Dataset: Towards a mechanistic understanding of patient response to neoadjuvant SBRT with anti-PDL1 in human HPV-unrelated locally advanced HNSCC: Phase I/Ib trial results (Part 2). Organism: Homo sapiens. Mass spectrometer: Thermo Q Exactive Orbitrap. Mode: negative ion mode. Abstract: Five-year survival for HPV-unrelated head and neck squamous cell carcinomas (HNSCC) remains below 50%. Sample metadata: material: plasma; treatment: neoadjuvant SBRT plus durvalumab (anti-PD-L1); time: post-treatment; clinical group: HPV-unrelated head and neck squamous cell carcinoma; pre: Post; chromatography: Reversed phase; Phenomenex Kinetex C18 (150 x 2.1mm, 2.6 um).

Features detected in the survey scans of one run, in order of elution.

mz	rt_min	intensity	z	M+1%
306.857	3.88	2.2e4	-	-
314.858	3.88	1.1e4	-	-
123.007	3.88	1.1e4	-	-
178.883	3.88	8.8e3	-	-
118.898	3.88	2.7e4	-	-
202.928	3.88	1.6e4	-	-
413.887	3.88	1.2e4	-	-
341.999	3.88	1.0e4	-	-
309.856	3.89	2.1e4	-	-
173.008	3.90	7.5e4	-	-
176.935	3.90	2.0e4	-	-
311.856	3.90	1.5e4	-	-
286.083	3.90	1.5e4	-	-
416.889	3.90	1.3e4	-	-
308.855	3.90	1.3e4	-	-
110.071	3.90	1.1e4	-	-
334.797	3.90	2.6e4	-	-
339.796	3.90	2.5e4	-	-
408.888	3.90	1.4e4	-	-
100.924	3.90	9.6e3	-	-
185.958	3.90	7.1e3	-	-
290.945	3.91	1.2e5	-	-
342.798	3.91	1.9e4	-	-
412.886	3.91	1.7e4	-	-
98.965	3.91	1.6e4	-	-
318.899	3.91	1.5e4	-	-
88.039	3.91	1.2e4	-	-
101.034	3.91	1.1e4	-	-
145.013	3.91	1.1e4	-	-
410.886	3.91	1.0e4	-	-
312.900	3.91	9.8e3	-	-
155.045	3.91	9.6e3	-	-
141.065	3.91	9.1e3	-	-
147.019	3.91	9.1e3	-	-
196.894	3.91	4.8e4	-	-
312.927	3.91	2.0e4	-	-
125.899	3.91	1.8e4	-	-
138.894	3.91	1.7e4	-	-
103.029	3.91	7.2e3	-	-
78.958	3.93	1.0e5	-	-
66.016	3.93	5.5e4	-	-
338.795	3.93	3.8e4	-	-
185.954	3.93	1.6e4	-	-
98.905	3.93	1.2e4	-	-
215.092	3.93	9.6e3	-	-
294.993	3.93	4.7e4	-	-
140.964	3.93	3.2e4	-	-
372.808	3.93	1.8e4	-	-
291.945	3.93	1.4e4	-	-
182.959	3.93	1.1e4	-	-
287.079	3.93	8.7e3	-	-
176.894	3.94	1.1e4	-	-
316.779	3.95	4.0e4	1	36
337.796	3.95	3.6e4	-	-
414.887	3.95	2.6e4	-	-
244.939	3.95	2.1e4	-	-
162.019	3.95	1.7e4	-	-
66.010	3.95	1.5e4	-	-
340.796	3.95	4.8e4	-	-
184.954	3.96	1.6e5	-	-
138.889	3.96	7.7e4	-	-
214.859	3.96	6.7e4	-	-
234.819	3.96	6.4e4	-	-
292.837	3.96	5.0e4	-	-
273.942	3.96	2.6e4	-	-
199.850	3.96	2.2e4	-	-
411.887	3.96	2.0e4	-	-
235.820	3.96	1.4e4	-	-
146.897	3.96	1.4e4	-	-
632.172	3.96	1.3e4	-	-
440.860	3.96	1.3e4	-	-
116.981	3.96	9.4e3	-	-
217.853	3.97	1.5e5	-	-
218.852	3.97	3.6e4	-	-
236.817	3.97	1.7e4	-	-
180.841	3.97	1.2e4	-	-
285.083	3.97	1.3e5	-	-
344.005	3.97	2.8e4	-	-
200.949	3.97	1.5e4	-	-
200.858	3.97	1.3e4	-	-
293.836	3.97	7.6e3	-	-
336.795	3.98	2.1e4	-	-
240.076	3.99	2.1e4	-	-
285.942	3.99	1.3e4	-	-
316.898	3.99	9.8e3	-	-
217.108	3.99	9.5e3	-	-
134.059	3.99	8.7e3	-	-
184.874	3.99	1.6e4	-	-
155.070	3.99	1.1e4	-	-
329.030	4.00	7.8e4	-	-
426.022	4.00	7.0e4	-	-
119.060	4.00	6.8e4	-	-
207.105	4.00	3.7e4	-	-
180.077	4.00	1.9e4	-	-
146.054	4.00	1.9e4	-	-
147.055	4.00	1.8e4	-	-
212.093	4.00	1.8e4	-	-
169.051	4.00	1.7e4	-	-
121.059	4.00	1.6e4	-	-
176.082	4.00	1.6e4	-	-
